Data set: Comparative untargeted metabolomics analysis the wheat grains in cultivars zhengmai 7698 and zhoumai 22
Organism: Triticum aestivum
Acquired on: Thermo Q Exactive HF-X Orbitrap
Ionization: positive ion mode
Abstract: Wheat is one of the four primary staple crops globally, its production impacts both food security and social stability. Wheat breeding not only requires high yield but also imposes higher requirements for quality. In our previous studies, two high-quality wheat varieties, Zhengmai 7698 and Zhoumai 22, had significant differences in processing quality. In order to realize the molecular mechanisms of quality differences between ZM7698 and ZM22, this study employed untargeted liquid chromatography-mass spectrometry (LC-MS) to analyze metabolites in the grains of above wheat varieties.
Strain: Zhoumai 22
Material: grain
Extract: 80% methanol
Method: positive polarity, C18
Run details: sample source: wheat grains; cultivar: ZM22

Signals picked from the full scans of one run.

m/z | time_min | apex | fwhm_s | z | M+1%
233.0591 | 2.01 | 7.3e6 | 8 | 1 | 8
291.0643 | 2.01 | 4.8e6 | 7 | - | -
262.1287 | 2.02 | 1.3e7 | 8 | 1 | 12
280.1392 | 2.02 | 8.4e6 | 10 | 1 | 13
294.1184 | 2.03 | 3.7e6 | 10 | - | -
143.1180 | 2.04 | 6.9e6 | 15 | 1 | 9
200.1283 | 2.05 | 7.5e6 | 7 | - | -
251.0698 | 2.09 | 1.1e7 | 10 | 1 | 10
140.0682 | 2.10 | 1.7e7 | 40 | - | -
118.0911 | 2.10 | 3.9e6 | 7 | - | -
235.1653 | 2.10 | 3.7e6 | 5 | - | -
287.0524 | 2.10 | 3.7e6 | 11 | 2 | 18
133.0319 | 2.14 | 1.7e7 | 11 | 1 | 7
137.0458 | 2.14 | 5.8e6 | 12 | - | -
344.0912 | 2.15 | 4.1e6 | 7 | - | -
146.1176 | 2.20 | 1.2e7 | 14 | 1 | 7
437.9727 | 2.22 | 9.3e6 | 7 | 1 | 38
256.1293 | 2.22 | 5.7e6 | 7 | 1 | 14
292.9596 | 2.22 | 5.3e6 | 11 | - | -
277.9721 | 2.22 | 4.5e6 | 12 | - | -
188.0919 | 2.23 | 7.6e6 | 9 | 1 | 8
393.9830 | 2.23 | 7.4e6 | 8 | 1 | 15
276.9869 | 2.23 | 7.2e6 | 11 | 1 | 9
147.0289 | 2.23 | 6.7e6 | 9 | - | -
228.0845 | 2.23 | 6.6e6 | 7 | - | -
111.0080 | 2.23 | 6.5e6 | 11 | - | -
212.0080 | 2.23 | 5.8e6 | 7 | 2 | 15
230.9904 | 2.23 | 4.3e6 | 9 | - | -
139.0026 | 2.24 | 1.7e7 | 11 | 1 | 7
210.0611 | 2.24 | 1.7e7 | 9 | 1 | 10
129.0184 | 2.24 | 1.6e7 | 10 | 1 | 6
291.9514 | 2.24 | 1.1e7 | 12 | - | -
294.9596 | 2.24 | 5.7e6 | 10 | - | -
182.1154 | 2.29 | 1.3e7 | 11 | 1 | 9
290.1348 | 2.30 | 5.3e6 | 12 | - | -
170.0813 | 2.36 | 2.4e7 | 10 | 1 | 9
149.9611 | 2.36 | 1.4e7 | 45 | - | -
152.0707 | 2.36 | 7.6e6 | 11 | 1 | 7
152.0319 | 2.36 | 4.0e6 | 10 | - | -
154.0474 | 2.38 | 7.1e6 | 11 | - | -
153.0408 | 2.38 | 4.5e6 | 15 | - | -
160.1083 | 2.41 | 4.8e6 | 14 | - | -
113.0349 | 2.45 | 2.2e7 | 13 | 1 | 5
245.0770 | 2.45 | 3.9e6 | 14 | 1 | 12
267.0590 | 2.46 | 1.0e7 | 10 | 1 | 10
149.9611 | 2.47 | 1.6e7 | 7 | - | -
123.0443 | 2.47 | 1.4e7 | 12 | - | -
136.0619 | 2.47 | 1.3e7 | 12 | - | -
115.0392 | 2.53 | 4.0e6 | 2 | - | -
149.9611 | 2.54 | 1.7e7 | 4 | - | -
136.0618 | 2.54 | 1.7e7 | 4 | - | -
132.9584 | 2.54 | 1.3e7 | 57 | - | -
173.1399 | 2.58 | 2.1e7 | 12 | 1 | 8
307.0834 | 2.58 | 1.3e7 | 10 | - | -
132.9584 | 2.59 | 1.3e7 | 15 | - | -
136.0618 | 2.65 | 2.1e7 | 6 | - | -
115.0393 | 2.67 | 4.8e6 | 8 | - | -
191.9722 | 2.70 | 4.0e6 | 193 | - | -
149.9611 | 2.73 | 1.8e7 | 13 | - | -
140.0682 | 2.73 | 1.5e7 | 17 | - | -
136.0619 | 2.74 | 2.3e7 | 5 | - | -
170.0451 | 2.75 | 5.4e6 | 20 | - | -
136.0758 | 2.76 | 1.6e7 | 10 | - | -
115.0393 | 2.76 | 5.2e6 | 6 | - | -
142.0500 | 2.77 | 6.5e6 | 20 | 1 | 8
188.0556 | 2.77 | 5.8e6 | 20 | 1 | 8
210.0376 | 2.78 | 5.7e6 | 21 | 1 | 8
123.0443 | 2.79 | 1.8e7 | 19 | - | -
115.0393 | 2.80 | 5.4e6 | 9 | - | -
136.0618 | 2.82 | 2.5e7 | 8 | - | -
140.0682 | 2.83 | 1.4e7 | 6 | - | -
205.1338 | 2.84 | 1.4e7 | 238 | - | -
149.9611 | 2.86 | 1.9e7 | 8 | - | -
123.0443 | 2.88 | 2.1e7 | 17 | - | -
119.0494 | 2.88 | 6.2e6 | 15 | 1 | 9
147.0441 | 2.88 | 5.4e6 | 16 | 1 | 11
136.0757 | 2.90 | 2.3e7 | 11 | - | -
165.0548 | 2.90 | 1.6e7 | 16 | - | -
140.0682 | 2.92 | 1.4e7 | 13 | - | -
132.9584 | 3.03 | 1.3e7 | 40 | - | -
149.9611 | 3.04 | 2.1e7 | 13 | - | -
140.0682 | 3.13 | 1.2e7 | 66 | - | -
330.1385 | 3.17 | 3.7e6 | 16 | 1 | 16
149.9611 | 3.18 | 2.2e7 | 6 | - | -
211.1056 | 3.23 | 3.8e6 | 20 | - | -
149.9611 | 3.29 | 2.1e7 | 7 | - | -
319.1163 | 3.40 | 6.3e6 | 44 | 1 | 13
149.9611 | 3.45 | 2.2e7 | 10 | - | -
133.1054 | 3.45 | 1.5e7 | 23 | 1 | 3
290.0861 | 3.45 | 5.7e6 | 20 | - | -
118.0865 | 3.49 | 2.9e7 | 17 | - | -
149.9611 | 3.56 | 2.2e7 | 4 | - | -
149.9611 | 3.63 | 2.2e7 | 3 | - | -
189.9925 | 3.65 | 1.5e7 | 140 | - | -
158.9740 | 3.66 | 5.4e6 | 137 | - | -
149.9610 | 3.67 | 2.2e7 | 2 | - | -
132.9584 | 3.67 | 1.2e7 | 13 | - | -
171.0265 | 3.68 | 5.9e6 | 20 | - | -
149.9610 | 3.71 | 2.2e7 | 4 | - | -
273.0946 | 3.78 | 6.7e6 | 29 | 1 | 10
177.9563 | 3.78 | 4.4e6 | 142 | - | -
152.0568 | 3.84 | 1.0e7 | 19 | - | -
294.1548 | 3.90 | 4.4e6 | 65 | - | -
152.0567 | 3.94 | 1.4e7 | 5 | - | -
276.1443 | 3.94 | 5.5e6 | 63 | - | -
132.9584 | 3.96 | 1.3e7 | 10 | - | -
135.9454 | 3.96 | 3.7e6 | 121 | - | -
118.9429 | 3.99 | 6.8e6 | 137 | - | -
175.9769 | 3.99 | 5.1e6 | 122 | 1 | 8
423.1474 | 3.99 | 4.1e6 | 21 | - | -
227.9385 | 4.03 | 4.9e6 | 129 | - | -
130.9792 | 4.03 | 4.2e6 | 140 | - | -
149.9610 | 4.04 | 2.3e7 | 7 | 1 | 2
132.9584 | 4.04 | 1.3e7 | 12 | - | -
192.0082 | 4.04 | 5.4e6 | 145 | - | -
252.1093 | 4.05 | 1.2e7 | 22 | 1 | 11
167.9717 | 4.05 | 8.6e6 | 137 | - | -
136.9533 | 4.06 | 6.4e6 | 138 | - | -
176.9847 | 4.07 | 5.0e6 | 137 | - | -
152.0567 | 4.08 | 2.4e7 | 10 | 1 | 6
284.0990 | 4.09 | 9.8e6 | 16 | 1 | 11
306.0810 | 4.10 | 4.9e6 | 19 | - | -
137.0458 | 4.11 | 4.6e6 | 17 | - | -
149.9611 | 4.15 | 2.3e7 | 9 | - | -
152.9693 | 4.17 | 5.3e6 | 179 | - | -
132.9584 | 4.23 | 1.2e7 | 4 | - | -
149.9610 | 4.31 | 2.3e7 | 7 | - | -
144.9976 | 4.35 | 4.9e6 | 171 | - | -
102.9707 | 4.45 | 4.0e6 | 193 | - | -
132.9584 | 4.48 | 1.4e7 | 13 | 1 | 3
116.9862 | 4.48 | 7.7e6 | 29 | - | -
159.0133 | 4.49 | 6.6e6 | 188 | - | -
150.9689 | 4.54 | 1.2e7 | 183 | - | -
160.0758 | 4.54 | 9.3e6 | 8 | 1 | 12
181.9874 | 4.56 | 1.3e7 | 151 | - | -
116.9861 | 4.56 | 1.2e7 | 5 | - | -
132.9583 | 4.59 | 1.6e7 | 7 | - | -
290.0860 | 4.62 | 1.9e7 | 5 | 1 | 9
268.1042 | 4.62 | 8.5e6 | 6 | 1 | 11
306.0600 | 4.62 | 4.6e6 | 5 | - | -
160.1333 | 4.62 | 4.2e6 | 13 | 1 | 9
104.9637 | 4.62 | 4.0e6 | 200 | - | -
203.1505 | 4.65 | 2.7e7 | 7 | 1 | 9
174.1490 | 4.66 | 2.8e7 | 7 | - | -
144.0656 | 4.67 | 7.6e6 | 7 | 1 | 7
619.1846 | 4.68 | 1.5e7 | 5 | 1 | 29
168.0632 | 4.68 | 1.0e7 | 7 | 1 | 7
243.0502 | 4.68 | 5.4e6 | 5 | 1 | 10
191.1181 | 4.68 | 5.0e6 | 228 | - | -
128.0708 | 4.68 | 4.0e6 | 12 | - | -
614.2293 | 4.68 | 3.8e6 | 5 | 1 | 26
196.0031 | 4.69 | 1.9e7 | 35 | 1 | 4
116.9862 | 4.69 | 1.9e7 | 8 | - | -
166.9850 | 4.69 | 8.0e6 | 38 | - | -
399.1263 | 4.71 | 9.5e6 | 5 | 1 | 16
434.1654 | 4.71 | 7.4e6 | 6 | 1 | 17
299.1103 | 4.71 | 6.1e6 | 5 | 1 | 13
190.0500 | 4.72 | 9.0e6 | 5 | 1 | 10
173.0290 | 4.72 | 8.4e6 | 35 | - | -
196.1310 | 4.72 | 6.0e6 | 13 | - | -
123.0806 | 4.72 | 5.8e6 | 10 | - | -
127.0731 | 4.72 | 4.1e6 | 11 | - | -
194.1178 | 4.73 | 1.6e7 | 10 | 1 | 12
325.0892 | 4.73 | 1.3e7 | 6 | 1 | 14
228.0843 | 4.73 | 6.3e6 | 5 | - | -
206.1025 | 4.73 | 4.3e6 | 6 | - | -
273.0945 | 4.74 | 7.6e6 | 20 | 1 | 12
811.2475 | 4.74 | 6.3e6 | 5 | 1 | 36
144.0478 | 4.74 | 3.9e6 | 8 | - | -
680.1240 | 4.76 | 2.7e7 | 5 | - | -
665.1683 | 4.76 | 2.5e7 | 5 | 1 | 27
681.1305 | 4.76 | 2.2e7 | 5 | 1 | 32
646.1864 | 4.76 | 1.7e7 | 4 | 2 | 56
289.0894 | 4.76 | 1.2e7 | 5 | 1 | 11
177.0547 | 4.76 | 1.2e7 | 5 | 1 | 11
140.0468 | 4.76 | 1.1e7 | 5 | 1 | 8
275.1101 | 4.76 | 1.0e7 | 7 | 1 | 13
231.0653 | 4.76 | 9.9e6 | 5 | 1 | 13
153.0407 | 4.76 | 9.3e6 | 5 | - | -
249.0758 | 4.76 | 8.5e6 | 5 | 1 | 16
189.0547 | 4.76 | 8.4e6 | 5 | 1 | 10
165.0547 | 4.76 | 6.8e6 | 5 | 1 | 12
141.0546 | 4.76 | 6.4e6 | 6 | - | -
356.0187 | 4.76 | 5.8e6 | 5 | - | -
192.0418 | 4.76 | 5.7e6 | 5 | - | -
711.1665 | 4.76 | 5.6e6 | 5 | 1 | 37
179.0704 | 4.76 | 5.0e6 | 6 | - | -
147.0440 | 4.76 | 5.0e6 | 6 | - | -
654.1719 | 4.76 | 4.9e6 | 4 | 2 | 52
109.0287 | 4.76 | 4.7e6 | 5 | - | -
655.1731 | 4.76 | 4.0e6 | 4 | 2 | 61
959.2893 | 4.76 | 3.8e6 | 3 | 2 | 85
420.1499 | 4.77 | 5.5e6 | 5 | 1 | 16
429.1367 | 4.78 | 1.3e7 | 7 | 1 | 19
254.1612 | 4.78 | 5.8e6 | 4 | - | -
482.1867 | 4.79 | 6.6e6 | 5 | 1 | 24
287.1100 | 4.80 | 2.5e7 | 7 | 1 | 14
674.2499 | 4.80 | 2.2e7 | 5 | 1 | 29
139.0389 | 4.80 | 9.9e6 | 5 | - | -
297.0969 | 4.80 | 5.5e6 | 5 | 1 | 12
383.1446 | 4.80 | 4.5e6 | 5 | - | -
695.1821 | 4.80 | 4.2e6 | 7 | 1 | 31
171.0652 | 4.81 | 2.4e7 | 5 | 1 | 9
342.1910 | 4.81 | 1.5e7 | 5 | 1 | 19
348.0888 | 4.81 | 1.0e7 | 5 | 2 | 34
116.9861 | 4.82 | 2.5e7 | 8 | - | -
178.1227 | 4.82 | 7.3e6 | 8 | 1 | 14
517.1530 | 4.83 | 8.4e6 | 9 | 1 | 22
282.1197 | 4.83 | 8.1e6 | 6 | 1 | 10
449.1629 | 4.83 | 5.9e6 | 6 | - | -
180.1384 | 4.85 | 8.1e6 | 5 | 1 | 13
140.0681 | 4.86 | 2.2e7 | 23 | - | -
463.1786 | 4.86 | 1.9e7 | 5 | 1 | 20
124.0394 | 4.86 | 6.4e6 | 11 | - | -
198.0763 | 4.86 | 6.0e6 | 6 | - | -
396.0902 | 4.87 | 5.3e6 | 5 | 1 | 16
215.1392 | 4.89 | 8.9e6 | 9 | 1 | 12
363.0963 | 4.89 | 4.2e6 | 5 | 1 | 18
195.1105 | 4.89 | 4.0e6 | 6 | - | -
164.9846 | 4.90 | 2.3e7 | 40 | - | -
118.9792 | 4.90 | 1.6e7 | 38 | - | -
134.9965 | 4.90 | 1.1e7 | 42 | - | -
136.9896 | 4.90 | 7.7e6 | 36 | - | -
327.0501 | 4.90 | 6.6e6 | 5 | 1 | 14
365.0879 | 4.90 | 5.2e6 | 5 | 1 | 13
347.0949 | 4.90 | 4.4e6 | 7 | - | -
289.1270 | 4.90 | 4.2e6 | 12 | - | -
140.0682 | 4.91 | 2.5e7 | 12 | 1 | 5
435.2967 | 4.91 | 1.6e7 | 5 | 1 | 26
451.1789 | 4.91 | 4.7e6 | 14 | 1 | 21
115.0392 | 4.91 | 4.4e6 | 41 | - | -
125.0391 | 4.91 | 4.2e6 | 43 | - | -
448.1450 | 4.91 | 4.1e6 | 5 | - | -
120.9793 | 4.91 | 3.7e6 | 34 | - | -
687.3602 | 4.91 | 3.7e6 | 5 | 1 | 37
122.0966 | 4.92 | 1.1e7 | 10 | 1 | 10
177.1024 | 4.92 | 7.4e6 | 5 | 1 | 14
160.0758 | 4.92 | 6.3e6 | 10 | - | -
407.1525 | 4.95 | 4.2e6 | 12 | - | -
351.1082 | 4.96 | 2.2e7 | 7 | 1 | 14
245.0997 | 4.96 | 7.5e6 | 7 | 1 | 13
182.1179 | 4.96 | 3.9e6 | 8 | - | -
508.2002 | 4.96 | 3.8e6 | 5 | 1 | 21
322.2125 | 4.97 | 2.6e7 | 5 | 1 | 18
247.1289 | 4.97 | 7.6e6 | 7 | - | -
383.1313 | 4.97 | 4.5e6 | 6 | - | -
701.3756 | 4.97 | 3.8e6 | 5 | 1 | 46
333.1158 | 4.98 | 8.3e6 | 13 | - | -
166.0771 | 4.98 | 5.7e6 | 4 | - | -
391.1211 | 4.98 | 3.9e6 | 10 | - | -
315.1050 | 4.99 | 2.8e7 | 7 | 1 | 13
515.1375 | 4.99 | 8.9e6 | 6 | 1 | 23
199.1555 | 5.00 | 2.4e7 | 5 | 1 | 10
149.0598 | 5.00 | 1.3e7 | 6 | 1 | 10
180.0631 | 5.00 | 9.3e6 | 6 | - | -
109.0651 | 5.00 | 7.8e6 | 6 | - | -
413.1417 | 5.00 | 7.0e6 | 5 | 1 | 20
107.0495 | 5.00 | 6.0e6 | 7 | - | -
118.0654 | 5.00 | 5.8e6 | 5 | - | -
119.0732 | 5.00 | 5.0e6 | 5 | - | -
317.0843 | 5.00 | 4.5e6 | 8 | - | -
210.0503 | 5.00 | 4.2e6 | 5 | - | -
192.0630 | 5.00 | 3.9e6 | 6 | - | -
334.1110 | 5.00 | 3.8e6 | 4 | - | -
103.0546 | 5.01 | 2.0e7 | 5 | 1 | 14
188.0683 | 5.01 | 1.9e7 | 5 | 1 | 10
131.0492 | 5.01 | 1.4e7 | 5 | 1 | 9
135.0805 | 5.01 | 1.3e7 | 5 | 1 | 9
310.1285 | 5.01 | 1.2e7 | 6 | 1 | 15
328.1390 | 5.01 | 1.1e7 | 7 | 1 | 16
279.1340 | 5.01 | 5.6e6 | 7 | 1 | 13
545.1478 | 5.01 | 4.9e6 | 5 | - | -
121.0650 | 5.01 | 4.5e6 | 7 | - | -
353.0844 | 5.01 | 4.0e6 | 6 | - | -
359.1461 | 5.02 | 1.9e7 | 5 | 1 | 17
120.0844 | 5.02 | 1.3e7 | 5 | 1 | 16
328.2231 | 5.02 | 1.1e7 | 5 | 1 | 16
367.1124 | 5.02 | 6.6e6 | 5 | - | -
150.1278 | 5.02 | 5.1e6 | 6 | - | -
201.1712 | 5.02 | 4.1e6 | 6 | - | -
137.0597 | 5.02 | 3.9e6 | 22 | - | -
284.1493 | 5.02 | 3.8e6 | 5 | - | -
384.1150 | 5.04 | 1.1e7 | 5 | 1 | 12
221.0923 | 5.04 | 8.6e6 | 6 | 1 | 11
382.1711 | 5.04 | 6.8e6 | 6 | 1 | 19
515.1738 | 5.04 | 4.2e6 | 7 | 1 | 31
631.1847 | 5.05 | 2.1e7 | 8 | 1 | 29
217.1049 | 5.05 | 1.3e7 | 8 | 1 | 8
330.1161 | 5.06 | 2.1e7 | 5 | 1 | 13
496.1414 | 5.06 | 1.6e7 | 6 | 1 | 24
308.1341 | 5.06 | 1.4e7 | 5 | 1 | 11
132.0445 | 5.06 | 5.7e6 | 6 | - | -
128.0708 | 5.06 | 4.9e6 | 6 | - | -
162.0551 | 5.06 | 3.8e6 | 10 | - | -
202.1076 | 5.07 | 1.6e7 | 5 | 1 | 9
290.0912 | 5.07 | 1.4e7 | 5 | 1 | 11
184.0971 | 5.07 | 9.2e6 | 5 | - | -
273.1214 | 5.07 | 6.5e6 | 6 | - | -
264.0821 | 5.07 | 5.8e6 | 5 | - | -
427.1212 | 5.07 | 5.1e6 | 7 | 1 | 23
252.0729 | 5.08 | 1.2e7 | 7 | 1 | 9
251.1392 | 5.08 | 8.0e6 | 5 | 1 | 14
555.3178 | 5.08 | 7.2e6 | 5 | 1 | 34
690.1859 | 5.08 | 5.3e6 | 8 | 1 | 29
337.0897 | 5.08 | 3.8e6 | 6 | - | -
185.0422 | 5.09 | 8.4e6 | 6 | - | -
151.0053 | 5.09 | 7.9e6 | 27 | - | -
368.1202 | 5.09 | 7.3e6 | 5 | - | -
405.1369 | 5.10 | 1.8e7 | 6 | 1 | 16
513.1585 | 5.11 | 1.1e7 | 5 | 1 | 23
391.1044 | 5.11 | 6.6e6 | 5 | 2 | 37
427.0909 | 5.11 | 4.6e6 | 5 | - | -
355.1138 | 5.11 | 4.4e6 | 5 | - | -
230.0426 | 5.12 | 2.6e7 | 5 | 1 | 11
383.0950 | 5.12 | 2.3e7 | 5 | 1 | 16
130.0976 | 5.12 | 1.8e7 | 6 | 1 | 6
303.1318 | 5.12 | 8.7e6 | 6 | - | -
675.2112 | 5.12 | 5.2e6 | 6 | 1 | 34
235.0579 | 5.12 | 5.1e6 | 5 | - | -
226.1051 | 5.12 | 4.2e6 | 6 | - | -
405.2109 | 5.13 | 2.1e7 | 5 | 1 | 19
303.1052 | 5.13 | 2.1e7 | 8 | 1 | 13
365.0877 | 5.13 | 1.5e7 | 5 | 1 | 13
281.1497 | 5.13 | 1.1e7 | 6 | 1 | 16
561.3049 | 5.13 | 7.3e6 | 6 | 1 | 36
147.0441 | 5.13 | 7.2e6 | 9 | - | -
383.2290 | 5.13 | 6.4e6 | 5 | 1 | 21
645.2004 | 5.13 | 5.8e6 | 6 | 1 | 25
270.1650 | 5.13 | 5.3e6 | 5 | 2 | 35
393.2861 | 5.13 | 5.0e6 | 5 | 1 | 26
154.0499 | 5.13 | 4.3e6 | 5 | - | -
195.0657 | 5.13 | 4.1e6 | 8 | - | -
257.0996 | 5.13 | 4.0e6 | 8 | - | -
403.1215 | 5.14 | 5.4e6 | 5 | - | -
219.1340 | 5.14 | 5.3e6 | 5 | - | -
136.1121 | 5.14 | 4.9e6 | 11 | - | -
256.0793 | 5.14 | 3.8e6 | 5 | - | -
185.0811 | 5.15 | 2.8e7 | 5 | 1 | 10
569.3335 | 5.15 | 1.6e7 | 5 | 1 | 31
667.0345 | 5.15 | 8.0e6 | 4 | 2 | 123
335.1238 | 5.15 | 6.2e6 | 9 | - | -
353.1341 | 5.15 | 4.0e6 | 9 | - | -
512.1376 | 5.16 | 1.3e7 | 5 | 1 | 20
667.2853 | 5.16 | 1.1e7 | 5 | 2 | 61
265.0684 | 5.16 | 8.9e6 | 5 | - | -
526.2132 | 5.16 | 5.9e6 | 5 | 1 | 23
889.0437 | 5.16 | 5.7e6 | 4 | 3 | 121
136.0393 | 5.16 | 5.6e6 | 5 | - | -
322.1498 | 5.16 | 5.5e6 | 8 | 1 | 19
153.0548 | 5.16 | 4.8e6 | 5 | - | -
243.0863 | 5.16 | 4.8e6 | 6 | - | -
335.0771 | 5.16 | 4.1e6 | 5 | - | -
231.1276 | 5.17 | 1.9e7 | 4 | 1 | 10
528.1671 | 5.17 | 1.6e7 | 6 | 1 | 21
261.1310 | 5.17 | 1.5e7 | 5 | 1 | 11
476.1338 | 5.17 | 1.1e7 | 5 | - | -
265.1548 | 5.17 | 6.5e6 | 5 | - | -
182.0815 | 5.17 | 5.9e6 | 6 | - | -
272.5524 | 5.17 | 5.4e6 | 4 | 2 | 28
182.0451 | 5.17 | 4.9e6 | 5 | - | -
523.1773 | 5.17 | 4.4e6 | 4 | 1 | 23
825.2427 | 5.17 | 4.2e6 | 5 | 1 | 37
339.1071 | 5.18 | 8.9e6 | 6 | 1 | 19
203.1392 | 5.18 | 4.5e6 | 5 | - | -
379.1006 | 5.18 | 3.9e6 | 8 | - | -
136.0618 | 5.19 | 1.6e7 | 5 | - | -
541.1528 | 5.19 | 9.9e6 | 5 | 1 | 28
324.1054 | 5.19 | 6.8e6 | 4 | - | -
116.0709 | 5.19 | 4.8e6 | 11 | - | -
499.1423 | 5.19 | 4.8e6 | 6 | - | -
233.1497 | 5.19 | 4.4e6 | 5 | - | -
243.1341 | 5.19 | 3.9e6 | 5 | - | -
158.0965 | 5.20 | 1.9e7 | 5 | - | -
474.1178 | 5.20 | 1.2e7 | 5 | - | -
465.2573 | 5.20 | 1.0e7 | 5 | 1 | 22
157.0835 | 5.20 | 9.0e6 | 7 | - | -
481.2522 | 5.20 | 7.4e6 | 14 | - | -
545.2606 | 5.20 | 7.0e6 | 4 | 1 | 29
189.1234 | 5.20 | 6.8e6 | 4 | - | -
411.0898 | 5.20 | 6.6e6 | 3 | - | -
375.1158 | 5.20 | 6.1e6 | 9 | - | -
137.0597 | 5.20 | 4.4e6 | 20 | - | -
425.1054 | 5.20 | 4.4e6 | 4 | - | -
638.5235 | 5.20 | 4.3e6 | 5 | 2 | 93
452.2239 | 5.20 | 4.3e6 | 5 | - | -
261.1442 | 5.20 | 4.2e6 | 4 | - | -
384.0893 | 5.20 | 3.8e6 | 3 | - | -
277.1661 | 5.21 | 9.9e6 | 4 | - | -
503.2501 | 5.21 | 8.8e6 | 4 | 1 | 33
257.0898 | 5.21 | 6.5e6 | 4 | - | -
638.7747 | 5.21 | 6.3e6 | 4 | - | -
121.0286 | 5.21 | 4.8e6 | 4 | - | -
710.2403 | 5.22 | 2.1e7 | 3 | 1 | 31
713.2763 | 5.22 | 8.1e6 | 3 | - | -
475.1204 | 5.22 | 7.9e6 | 5 | - | -
336.1076 | 5.22 | 6.1e6 | 5 | - | -
279.1704 | 5.22 | 5.6e6 | 5 | - | -
573.2529 | 5.22 | 4.6e6 | 3 | - | -
472.2176 | 5.22 | 4.0e6 | 4 | - | -
851.6972 | 5.22 | 3.9e6 | 4 | - | -
